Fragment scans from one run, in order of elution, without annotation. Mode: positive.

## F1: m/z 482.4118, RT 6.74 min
m/z 113.1306/3; 133.0869/14; 177.1122/13; 183.2123/5; 195.1239/4; 217.1956/4; 221.1393/4; 235.2053/6; 239.1493/7; 271.2621/7; 283.1751/100; 284.1773/19; 285.1794/4; 317.3097/4; 465.3795/99; 466.3784/29; 467.3830/7; 482.4059/40

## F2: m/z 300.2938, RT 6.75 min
m/z 95.0845/3; 97.1002/3; 109.1004/7; 125.1307/3; 137.1324/6; 145.0867/4; 151.1485/3; 221.2282/4; 235.2029/3; 239.2360/10; 245.2276/6; 263.2359/6; 264.2401/5; 282.2796/12; 283.2631/36; 284.2667/9; 285.2612/3; 300.2901/100

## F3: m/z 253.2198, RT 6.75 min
m/z 95.0849/21; 97.1015/29; 105.0680/15; 111.1187/17; 121.1007/24; 123.1140/15; 125.1306/13; 133.0988/13; 135.1155/20; 147.1176/20; 151.1094/24; 151.1488/17; 153.1239/20; 161.1319/21; 165.1250/28; 217.1954/100; 218.1994/20; 235.2054/69

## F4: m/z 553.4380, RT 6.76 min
m/z 95.0895/8; 111.1186/8; 117.0916/12; 133.0863/63; 177.1118/36; 183.2113/11; 221.1404/20; 222.1404/9; 265.1643/19; 271.2656/12; 315.2912/19; 327.2025/11; 371.2276/100; 372.2341/28; 509.4001/9; 519.3441/9; 551.3425/11; 553.4318/87

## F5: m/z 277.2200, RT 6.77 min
m/z 91.0519/30; 95.0835/34; 107.0838/35; 109.1000/28; 121.1024/23; 123.1170/30; 133.1006/30; 135.1151/69; 139.0735/23; 147.1180/41; 149.0232/43; 165.1255/24; 177.1285/84; 181.1213/34; 195.1364/100; 221.1594/27; 241.1954/38; 259.2059/38

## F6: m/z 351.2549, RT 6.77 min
m/z 107.0694/8; 126.1255/4; 127.1476/5; 133.0866/13; 151.0966/100; 152.0994/11; 179.1476/5; 183.2146/7; 201.1617/4; 306.1214/6; 333.2974/27; 334.3044/7; 343.2101/5; 348.2086/5; 348.7451/7; 349.1655/5; 349.2468/7; 351.2500/100

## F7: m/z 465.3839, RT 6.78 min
m/z 105.0702/7; 111.1156/7; 125.1248/7; 133.0853/51; 177.1129/38; 183.2134/12; 195.1221/13; 221.1389/14; 265.1688/11; 271.2566/15; 274.1707/8; 283.1744/100; 284.1772/18; 285.1780/10; 349.2641/8; 396.1969/11; 463.3104/9; 465.3781/56

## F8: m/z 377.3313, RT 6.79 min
m/z 104.0779/5; 133.0861/36; 136.0844/6; 140.9826/6; 151.0956/15; 177.1105/14; 195.1224/100; 196.1261/14; 199.0605/6; 217.0369/5; 217.1474/6; 231.1373/6; 271.2598/10; 289.1665/6; 291.1564/6; 309.1803/5; 336.2485/7; 353.2170/6

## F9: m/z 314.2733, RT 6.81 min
m/z 105.0323/12; 109.1023/14; 111.1210/9; 123.1169/12; 123.1508/8; 138.1392/7; 143.1012/8; 149.0600/100; 150.0599/10; 164.1585/8; 167.1425/7; 193.1613/10; 239.2337/17; 295.2676/7; 296.2799/10; 297.1820/11; 312.2597/32; 314.2726/12

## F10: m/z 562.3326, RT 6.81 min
m/z 103.0204/7; 147.0474/25; 148.0468/8; 161.0975/7; 189.0968/8; 191.0744/9; 221.0827/7; 235.0996/19; 277.1486/10; 297.1705/7; 309.1409/8; 321.1703/7; 323.1486/10; 365.1989/100; 366.2024/25; 367.2047/6; 527.2852/6; 562.3289/19

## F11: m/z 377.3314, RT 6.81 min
m/z 109.0988/7; 113.1328/8; 120.0831/4; 125.1326/5; 133.0851/34; 134.0946/5; 141.1633/7; 151.1194/5; 177.1101/15; 183.2131/5; 195.1222/100; 196.1263/12; 273.0951/4; 287.2255/4; 295.1378/7; 297.1327/5; 340.2216/5; 375.2963/8

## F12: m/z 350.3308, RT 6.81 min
m/z 89.0629/3; 107.0715/5; 126.0384/3; 127.1461/4; 133.0861/21; 141.1682/3; 151.0607/3; 151.0966/100; 152.0988/15; 153.0074/3; 153.1009/3; 183.2097/5; 197.0121/3; 281.0783/3; 309.2397/4; 313.2105/3; 333.2989/39; 334.3024/11

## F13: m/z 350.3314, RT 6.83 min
m/z 107.0682/7; 127.1475/6; 132.0897/4; 133.0864/27; 139.1190/4; 151.0559/4; 151.0963/100; 152.0979/11; 183.2113/6; 201.1673/4; 225.1785/4; 230.1528/4; 230.1740/5; 273.1083/5; 333.2985/33; 334.2516/4; 334.3006/6; 348.2041/4

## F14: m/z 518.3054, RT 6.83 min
m/z 99.0274/10; 146.0683/9; 147.0450/11; 177.0892/15; 189.0969/9; 233.1218/22; 235.1075/9; 277.1508/13; 279.1308/9; 279.1639/11; 297.1748/20; 309.1357/9; 321.1702/100; 322.1714/21; 483.2661/12; 498.3798/9; 515.3624/8; 516.3704/9

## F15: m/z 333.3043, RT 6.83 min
m/z 100.9874/9; 105.0335/39; 106.0365/10; 107.0668/16; 113.1356/13; 119.0851/8; 134.0917/10; 149.0600/100; 150.0593/17; 151.0968/32; 152.1061/9; 183.2023/9; 205.1264/9; 288.7001/11; 297.7089/11; 314.2814/9; 327.1823/9; 331.2664/9

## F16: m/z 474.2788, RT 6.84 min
m/z 105.0682/5; 161.0975/5; 189.0935/25; 191.0864/5; 221.0814/6; 235.1002/11; 237.1004/7; 277.1461/100; 278.1502/20; 279.1463/6; 323.2679/4; 333.1873/5; 368.1996/7; 377.3252/11; 383.3019/5; 413.3811/5; 414.4139/5; 455.3714/6

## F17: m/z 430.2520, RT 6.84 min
m/z 103.0224/14; 107.0771/9; 133.0867/18; 141.1007/10; 159.0702/8; 191.0756/13; 219.2093/8; 232.7453/8; 233.1202/100; 234.1232/25; 235.1257/14; 239.1101/8; 329.1924/11; 365.1655/8; 395.3488/12; 401.8011/8; 413.3790/24; 414.3787/25

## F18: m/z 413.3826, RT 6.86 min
m/z 105.0695/16; 125.1343/17; 130.0532/16; 130.0863/20; 133.1003/14; 147.1142/15; 159.1156/13; 201.1631/19; 213.1652/15; 215.1818/21; 221.2291/17; 227.1731/15; 255.2136/16; 256.2086/16; 283.2387/14; 395.3661/100; 396.3712/34; 411.2318/46

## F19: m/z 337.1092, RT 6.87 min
m/z 95.0895/2; 141.1291/2; 153.0216/2; 192.1060/2; 209.1012/2; 217.0373/2; 225.2208/3; 226.2239/4; 227.0597/2; 295.2257/4; 299.2567/5; 300.2610/4; 301.2582/3; 305.2386/2; 313.1408/2; 335.1770/3; 335.2506/5; 337.1046/100

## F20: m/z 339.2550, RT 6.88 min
m/z 107.0816/3; 114.9874/4; 130.9996/4; 163.0700/4; 175.1119/3; 181.1251/3; 211.1216/4; 217.0388/8; 231.2159/4; 239.1501/4; 258.1825/4; 283.2428/5; 293.2080/3; 294.2027/3; 307.2592/4; 319.2521/5; 337.1053/100; 339.2500/57

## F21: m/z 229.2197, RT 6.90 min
m/z 95.0854/10; 101.0602/12; 103.0758/24; 109.1016/6; 111.1170/16; 117.0906/6; 123.1133/11; 125.0964/11; 135.1154/6; 137.1310/9; 139.1128/8; 148.0576/6; 153.1279/21; 159.1353/10; 187.1681/12; 191.1779/19; 209.1911/16; 229.2160/100

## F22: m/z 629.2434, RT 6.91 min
m/z 105.0332/4; 106.0379/5; 163.0709/5; 185.0558/3; 250.1655/3; 264.3208/4; 273.2922/3; 287.0919/3; 329.2391/3; 339.1002/3; 345.2462/4; 363.2871/4; 376.1731/4; 403.2729/3; 420.3322/4; 447.3796/5; 545.3899/5; 629.2354/100

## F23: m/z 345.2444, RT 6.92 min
m/z 97.1030/11; 105.0333/78; 106.0343/10; 123.1178/10; 145.0655/12; 163.0746/100; 164.0775/35; 167.1091/10; 182.1246/14; 189.0371/10; 206.1243/12; 228.0701/11; 262.2206/12; 293.2212/12; 299.1137/10; 307.0860/10; 311.2606/15; 325.2705/13

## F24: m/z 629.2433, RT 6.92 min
m/z 147.1196/51; 149.1338/78; 152.0178/55; 163.0740/80; 183.1107/53; 255.2236/51; 262.1176/55; 299.2066/51; 300.1497/51; 301.2131/100; 333.2090/55; 341.1319/51; 345.2392/63; 347.2610/82; 366.1360/65; 377.2697/51; 427.3487/57; 482.3032/53

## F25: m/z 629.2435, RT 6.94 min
m/z 95.0953/2; 105.0320/5; 163.0741/4; 164.0782/2; 165.0815/4; 255.2366/4; 261.1096/4; 262.1113/3; 301.2042/2; 311.2518/3; 337.1029/3; 348.2860/2; 428.3596/4; 445.3761/3; 446.3657/2; 479.3038/2; 626.4736/2; 629.2361/100

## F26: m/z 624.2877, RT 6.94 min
m/z 105.0334/36; 106.0360/5; 163.0756/100; 163.1102/4; 164.0789/15; 221.1160/13; 222.1218/3; 255.2349/4; 261.1072/4; 284.1606/3; 301.2136/4; 347.2534/5; 369.1327/9; 381.3467/5; 427.1774/9; 427.3588/4; 445.3647/7; 621.4422/5

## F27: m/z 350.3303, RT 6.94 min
m/z 104.0617/5; 123.0847/4; 133.0867/11; 151.0964/100; 152.1034/7; 183.2084/11; 223.1334/6; 234.1459/4; 237.2383/4; 245.2867/5; 271.2595/5; 309.2049/4; 309.2382/10; 333.3016/27; 334.3010/12; 335.2943/10; 347.2002/4; 348.2886/18

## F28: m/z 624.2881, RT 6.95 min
m/z 105.0340/20; 141.1148/2; 163.0753/100; 164.0790/8; 221.1162/7; 222.1168/3; 255.2304/4; 301.2126/3; 337.1053/5; 348.2838/3; 369.1320/11; 370.1366/4; 427.1758/4; 435.3254/3; 605.4399/2; 621.4216/2

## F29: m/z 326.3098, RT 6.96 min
m/z 105.0742/73; 113.1017/50; 121.1007/57; 128.0712/64; 153.1649/57; 168.0512/57; 169.1562/57; 199.1754/52; 209.0896/57; 279.1980/66; 280.2740/52; 285.2810/80; 288.1496/52; 294.1855/52; 307.2617/95; 308.2945/93; 309.2892/100; 310.2931/52

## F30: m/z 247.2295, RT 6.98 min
m/z 83.0450/5; 95.0816/7; 103.0739/12; 104.0758/5; 111.1158/6; 117.0928/6; 124.1258/7; 145.1203/7; 153.1272/5; 163.1511/5; 173.1514/6; 175.1491/6; 192.1764/5; 200.1334/7; 229.2159/100; 230.2186/34; 231.2196/8; 247.2262/15

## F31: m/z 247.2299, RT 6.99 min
m/z 103.0732/6; 105.0713/6; 111.0850/7; 115.0818/6; 117.0898/6; 129.0926/5; 131.1037/11; 135.1212/5; 145.1202/5; 163.1487/5; 177.1491/6; 187.1663/10; 191.2057/7; 209.1944/11; 223.2045/5; 229.2170/100; 230.2180/20; 247.2271/28

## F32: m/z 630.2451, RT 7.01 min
m/z 165.0836/4; 221.1167/4; 222.1187/5; 261.1083/13; 262.1163/3; 287.0908/3; 305.7426/3; 337.0990/3; 365.1324/3; 409.1281/6; 430.3837/4; 507.1838/4; 513.4052/3; 524.8262/5; 600.9231/3; 622.9337/6; 627.4331/3; 630.2396/100

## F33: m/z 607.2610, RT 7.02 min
m/z 105.0335/40; 109.1010/9; 112.0554/9; 117.0736/14; 141.1149/12; 163.0746/100; 164.0776/14; 165.0949/10; 165.1332/9; 221.1159/24; 311.2477/9; 335.1794/10; 337.1023/18; 365.1360/14; 427.1738/13; 531.3905/11; 551.3644/10; 605.2711/11

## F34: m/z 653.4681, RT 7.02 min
m/z 161.1131/9; 163.0269/10; 166.0928/10; 201.0630/10; 218.0451/9; 221.1330/9; 286.2122/9; 337.1036/100; 338.1084/24; 365.1352/31; 366.1407/20; 452.8968/9; 522.8601/9; 639.4251/14; 644.9445/12; 650.4022/13; 650.4656/10; 653.4617/50

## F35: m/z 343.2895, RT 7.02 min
m/z 97.0658/6; 105.0091/5; 105.0331/37; 107.0936/7; 109.0989/5; 163.0754/100; 164.0785/14; 164.1510/5; 166.1646/5; 193.1547/5; 225.1816/5; 227.0743/5; 233.2236/10; 251.2386/8; 261.2171/5; 269.2479/5; 279.2347/7; 325.2722/11

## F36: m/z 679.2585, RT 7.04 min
m/z 137.0605/6; 141.1150/6; 243.1240/6; 245.1341/6; 299.2000/6; 299.7333/8; 334.2082/6; 337.1031/46; 338.1022/10; 339.2521/12; 340.2538/7; 365.1350/100; 366.1408/31; 367.1385/9; 367.2633/7; 435.3317/7; 481.3041/6; 677.4423/8

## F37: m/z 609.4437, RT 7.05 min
m/z 105.0370/25; 133.0828/19; 163.0746/51; 178.1192/16; 221.1169/27; 263.1264/14; 278.1095/15; 292.7381/15; 311.2516/18; 365.1325/20; 395.3679/100; 396.3681/23; 421.2423/21; 526.4310/20; 531.3841/58; 532.3889/27; 600.9211/21; 601.4224/24

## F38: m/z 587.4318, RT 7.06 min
m/z 93.0703/5; 102.0613/4; 111.0725/4; 133.0870/7; 134.0914/7; 144.0782/5; 261.1112/8; 327.7546/5; 339.7091/4; 483.2884/4; 509.4212/5; 570.4335/8; 578.9107/16; 579.4093/10; 581.3806/15; 581.8800/7; 585.4907/6; 587.4250/100

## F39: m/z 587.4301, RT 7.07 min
m/z 124.0772/9; 177.1121/19; 261.1079/14; 300.1775/9; 333.1439/9; 337.1023/15; 350.7699/9; 365.1349/9; 529.3457/9; 550.2726/8; 578.7296/8; 578.9133/17; 579.4050/13; 579.9217/8; 581.8917/13; 584.4690/17; 585.3662/10; 587.4216/100

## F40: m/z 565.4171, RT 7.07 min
m/z 102.0633/4; 111.0683/3; 133.0858/13; 144.0775/6; 227.1223/6; 257.0998/4; 263.1264/4; 377.2196/5; 413.7019/4; 443.8405/4; 527.3560/10; 528.3612/4; 556.8985/17; 557.3975/16; 558.3973/6; 559.3737/9; 563.3953/4; 565.4088/100

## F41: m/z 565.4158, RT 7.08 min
m/z 133.0835/7; 135.1005/5; 177.1112/9; 201.0067/5; 327.7726/5; 333.1331/6; 425.3317/5; 529.3640/6; 547.4217/8; 548.3851/6; 556.8994/21; 557.3932/26; 557.9033/5; 559.3777/10; 559.8646/6; 562.3297/8; 563.3616/6; 565.4108/100

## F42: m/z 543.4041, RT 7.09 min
m/z 133.0853/7; 147.1133/5; 169.1202/4; 183.0786/4; 416.2944/4; 436.7676/7; 459.2921/4; 505.3231/4; 510.0453/5; 523.4470/5; 527.3630/5; 534.8298/4; 534.8825/23; 535.3842/25; 537.3650/9; 537.8599/9; 540.3920/4; 543.3970/100

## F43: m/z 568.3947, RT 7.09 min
m/z 107.0895/16; 177.1113/17; 267.1866/18; 289.1644/22; 298.1873/22; 333.1917/21; 349.7726/17; 451.7678/17; 495.3249/18; 556.8936/26; 557.3979/40; 557.8968/24; 558.4091/17; 559.3734/20; 559.8881/24; 565.4104/81; 565.9093/100; 566.4133/30

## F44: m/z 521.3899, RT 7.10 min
m/z 133.0847/14; 144.0711/5; 155.1772/7; 177.1123/11; 221.1335/8; 269.2480/5; 295.6918/5; 371.7890/8; 414.7640/5; 427.3039/6; 512.8736/58; 513.3707/44; 513.8704/19; 515.3497/28; 515.8461/13; 516.3526/10; 519.3715/5; 521.3825/100

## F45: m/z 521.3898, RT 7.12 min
m/z 102.0673/8; 133.0848/16; 177.1142/11; 221.1390/9; 237.2261/9; 265.1591/8; 293.1713/11; 333.1948/11; 377.2106/10; 414.7274/8; 414.7624/11; 481.3496/9; 512.8702/45; 513.3712/37; 515.3463/28; 515.8525/16; 519.8592/11; 521.3835/100

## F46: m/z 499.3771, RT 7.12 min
m/z 133.0836/17; 221.1360/6; 237.2238/10; 255.2330/10; 295.6844/8; 300.2154/6; 333.1881/6; 384.2307/8; 393.2497/8; 480.3634/11; 490.8571/100; 491.3582/44; 491.8566/19; 492.3611/12; 493.3331/32; 493.8338/23; 496.3561/7; 497.3556/23

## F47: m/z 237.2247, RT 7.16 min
m/z 91.0579/5; 105.0323/9; 109.1000/18; 111.1210/6; 121.1001/24; 123.1147/10; 135.1174/20; 137.1305/10; 141.1337/7; 149.1325/17; 163.0766/7; 163.1481/25; 177.1629/10; 181.1513/6; 204.1792/6; 219.2093/55; 220.2155/9; 237.2214/100

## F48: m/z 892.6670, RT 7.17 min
m/z 95.0119/1; 133.0865/3; 173.1388/1; 177.1110/3; 309.2117/1; 329.2536/1; 427.2108/3; 480.2966/1; 570.3646/1; 575.3426/1; 636.4073/3; 637.4136/2; 875.6339/6; 876.6429/3; 877.6328/2; 889.5443/3; 890.5543/2; 892.6555/100

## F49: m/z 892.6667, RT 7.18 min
m/z 167.1450/3; 169.1019/3; 195.1216/3; 205.1975/3; 235.1752/3; 239.1314/3; 268.2306/3; 277.1351/3; 309.1555/3; 319.1787/3; 358.0916/3; 401.2310/3; 423.2684/3; 463.3445/3; 660.4341/3; 875.6315/10; 876.6486/5; 892.6560/100

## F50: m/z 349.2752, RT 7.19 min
m/z 146.1259/7; 149.1338/7; 151.0974/7; 177.0538/6; 189.1327/6; 195.0549/7; 199.0290/10; 217.0301/11; 217.0565/7; 220.1079/6; 221.1890/6; 238.0656/6; 239.2370/10; 313.2745/19; 329.1597/11; 329.2120/8; 347.2525/38; 349.2701/100

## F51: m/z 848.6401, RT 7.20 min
m/z 91.0023/3; 133.0851/8; 265.1651/3; 285.2774/3; 311.1948/6; 329.3093/4; 395.3672/4; 543.9615/6; 551.3870/4; 583.9697/4; 593.4406/4; 597.3729/3; 807.9924/13; 808.9908/4; 831.6053/12; 832.5876/8; 845.6001/4; 848.6304/100

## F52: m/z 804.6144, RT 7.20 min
m/z 131.0707/10; 177.1094/20; 265.1638/12; 285.2769/16; 293.1776/100; 294.1782/29; 311.1891/58; 312.1907/25; 313.1856/11; 329.1990/14; 329.3018/12; 547.4019/95; 548.4029/28; 549.3926/12; 565.4227/14; 787.5739/64; 788.5775/18; 789.5660/16

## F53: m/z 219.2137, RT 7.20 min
m/z 93.0675/10; 95.0847/7; 107.0836/12; 109.0960/16; 109.1174/7; 121.1041/16; 122.1023/7; 123.1142/19; 135.1167/23; 136.9229/7; 137.1348/13; 149.1296/23; 151.1462/6; 163.1490/13; 177.1634/17; 185.1287/7; 217.2000/6; 219.2100/100

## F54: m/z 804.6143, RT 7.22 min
m/z 133.0856/13; 153.0196/12; 257.8149/13; 293.1779/67; 294.1792/26; 297.1922/15; 311.1881/63; 312.1896/22; 317.2089/14; 329.1982/24; 329.3026/19; 469.3429/12; 547.4032/100; 548.4099/41; 549.4090/19; 787.5762/80; 788.5792/38; 801.5792/14

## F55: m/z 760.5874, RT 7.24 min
m/z 133.0853/3; 134.0946/2; 177.1116/5; 221.1399/3; 241.2486/2; 265.1639/3; 285.2785/3; 309.1953/2; 331.3098/2; 391.2824/2; 441.2697/2; 482.2852/1; 483.3389/2; 548.3453/2; 743.5499/21; 744.5520/5; 757.4271/2; 760.5784/100

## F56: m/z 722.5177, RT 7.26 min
m/z 107.0823/7; 149.0635/7; 177.1095/8; 212.9429/8; 221.1330/6; 223.2077/7; 277.1354/6; 350.2412/6; 365.1343/10; 365.8090/8; 381.0979/8; 383.2670/8; 412.3158/6; 468.3448/7; 719.4595/8; 719.5580/25; 720.3682/7; 722.5101/100

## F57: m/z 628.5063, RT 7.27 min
m/z 117.0894/3; 133.0852/5; 177.1129/4; 221.1378/6; 265.1680/3; 285.2783/10; 308.1499/3; 309.1849/3; 329.3064/3; 343.2139/2; 354.2221/3; 415.2531/7; 416.2505/3; 611.4705/35; 612.4716/17; 613.4709/5; 614.4762/2; 628.5001/100

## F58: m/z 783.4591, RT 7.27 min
m/z 97.1050/35; 129.0648/32; 168.1028/36; 201.0940/34; 233.0701/31; 263.1940/35; 311.2572/27; 321.2071/27; 339.1481/35; 351.1908/31; 391.9812/31; 471.2376/100; 472.2375/47; 473.1951/32; 474.1971/39; 622.1746/30; 744.4631/34; 780.4972/38

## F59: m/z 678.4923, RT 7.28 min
m/z 271.2484/4; 293.2111/4; 337.1052/41; 338.1101/8; 345.2319/6; 349.2689/10; 355.2767/5; 365.1362/51; 365.2657/5; 366.1366/12; 379.1982/4; 481.2886/4; 525.8699/4; 674.5356/10; 675.4302/4; 675.5319/4; 676.4527/5; 678.4848/100

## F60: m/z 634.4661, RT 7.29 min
m/z 135.9964/4; 145.0512/6; 201.1730/4; 255.0928/4; 260.0968/4; 293.1728/4; 308.1432/5; 337.1063/8; 337.2795/4; 476.2614/4; 550.3689/6; 551.3835/4; 613.4564/4; 614.4651/4; 630.4976/6; 631.4997/4; 632.4488/4; 634.4570/100

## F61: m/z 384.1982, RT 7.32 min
m/z 135.0773/2; 155.1078/2; 160.9927/2; 161.1005/2; 198.0379/2; 206.0902/2; 228.0762/3; 252.0906/3; 272.0690/24; 273.0713/3; 301.1485/4; 318.1652/2; 319.1530/3; 320.1715/3; 337.1721/4; 357.1594/2; 381.3347/3; 384.1930/100

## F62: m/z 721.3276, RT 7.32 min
m/z 105.0318/9; 105.0709/6; 106.0380/6; 149.0417/5; 174.1450/6; 177.0916/22; 178.0953/9; 232.0785/8; 250.0880/8; 295.9673/6; 299.0658/7; 345.1335/6; 365.1378/6; 365.2660/11; 379.2779/8; 717.3547/7; 719.4788/8; 721.3183/100

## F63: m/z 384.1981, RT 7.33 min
m/z 107.0895/10; 141.9571/9; 143.0775/8; 157.0429/8; 177.1280/11; 181.9932/10; 183.0167/8; 233.0792/9; 250.1028/8; 259.2412/10; 272.0668/100; 273.0698/10; 292.3572/9; 319.1571/9; 336.1727/10; 340.1632/9; 342.1722/11; 368.3158/8

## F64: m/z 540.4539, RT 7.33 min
m/z 117.0917/2; 133.0858/15; 177.1126/13; 221.1374/6; 265.1649/4; 283.1746/2; 285.2793/7; 286.2758/4; 327.2003/14; 328.2021/5; 329.3027/6; 330.3035/3; 523.4202/100; 524.4229/25; 525.4249/5

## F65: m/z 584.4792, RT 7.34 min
m/z 177.1124/14; 221.1440/21; 280.1891/11; 285.2799/10; 295.2220/12; 303.2166/14; 312.2212/14; 321.2238/19; 324.2122/19; 326.2342/23; 330.2240/18; 371.2224/15; 567.4427/50; 568.4470/32; 581.3626/15; 581.4000/16; 581.4353/16; 584.4733/100

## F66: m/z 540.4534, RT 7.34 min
m/z 117.0935/3; 133.0852/19; 177.1114/17; 197.2248/3; 221.1376/7; 265.1631/4; 283.1738/2; 285.2814/10; 286.2778/4; 327.1992/20; 328.2054/5; 329.3033/8; 330.3072/3; 479.3953/3; 523.4195/100; 524.4232/23; 525.4239/5; 540.4467/77

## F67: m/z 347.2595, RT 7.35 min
m/z 106.0377/7; 107.0484/8; 163.0777/26; 164.0785/5; 179.0413/7; 209.1818/7; 264.2371/8; 265.1688/9; 265.2336/7; 272.2778/8; 275.1266/8; 277.2050/8; 303.1269/8; 309.2788/6; 312.2439/7; 343.2030/7; 345.2380/69; 347.2561/100

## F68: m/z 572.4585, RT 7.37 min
m/z 95.0857/7; 111.0821/8; 215.1784/11; 251.2019/9; 269.2120/8; 280.2274/10; 308.2225/42; 309.2213/16; 324.2130/7; 326.2319/100; 327.2359/29; 328.2418/7; 344.2424/45; 536.4359/8; 554.4408/24; 555.4481/10; 569.3624/12; 570.3598/9

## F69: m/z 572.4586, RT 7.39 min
m/z 95.0895/8; 173.1546/10; 209.1530/9; 214.1488/12; 221.1271/9; 233.1870/16; 251.1987/35; 306.1983/8; 308.2177/19; 319.1941/9; 326.2316/100; 327.2402/17; 334.2372/9; 344.2427/29; 345.2480/11; 356.7725/9; 569.3662/16; 570.3662/15

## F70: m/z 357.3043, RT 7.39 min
m/z 75.0119/5; 95.0876/5; 105.0335/25; 109.0989/5; 111.1139/6; 118.0869/13; 119.0895/5; 121.1030/8; 129.1288/5; 149.1327/6; 163.0760/100; 189.1794/5; 231.0256/5; 247.2390/5; 265.2516/17; 337.2795/5; 339.2933/16; 355.2790/6

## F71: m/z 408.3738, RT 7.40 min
m/z 133.0865/20; 151.0948/11; 177.1110/17; 195.1215/37; 196.1205/5; 197.2232/8; 225.1888/9; 241.2536/7; 251.0437/8; 285.2783/8; 295.1038/5; 347.3186/5; 349.2743/5; 365.1399/6; 382.2710/6; 391.3415/100; 392.3439/34; 393.3448/8

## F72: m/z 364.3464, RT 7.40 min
m/z 107.0737/10; 125.1337/13; 132.8770/7; 133.0849/50; 142.0779/7; 151.0966/100; 177.8459/8; 197.2269/17; 227.0593/7; 243.1000/12; 285.2139/7; 321.2450/21; 322.2342/10; 325.1798/8; 333.1075/7; 347.3146/64; 348.3215/18; 349.3226/9

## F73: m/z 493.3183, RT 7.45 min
m/z 105.0723/2; 107.0826/3; 109.1055/3; 119.0440/3; 119.0906/3; 123.0781/3; 151.1097/5; 189.1612/4; 207.1735/4; 211.0957/4; 257.2334/4; 262.1854/3; 413.3218/9; 414.3396/4; 457.3567/3; 469.1757/3; 491.3375/3; 493.3115/100

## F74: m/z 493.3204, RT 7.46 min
m/z 135.1167/6; 149.0951/10; 156.0851/5; 165.1308/6; 185.8847/5; 211.0986/5; 230.1409/6; 233.2007/6; 253.0486/6; 283.2129/6; 362.7201/7; 369.2820/5; 381.2738/7; 413.3279/14; 477.2471/5; 479.3889/7; 491.3394/10; 493.3145/100

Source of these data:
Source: Homo sapiens
Instrument: maXis
Preparation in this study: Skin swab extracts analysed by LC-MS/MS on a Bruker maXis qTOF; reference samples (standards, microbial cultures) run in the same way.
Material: skin swab
Project: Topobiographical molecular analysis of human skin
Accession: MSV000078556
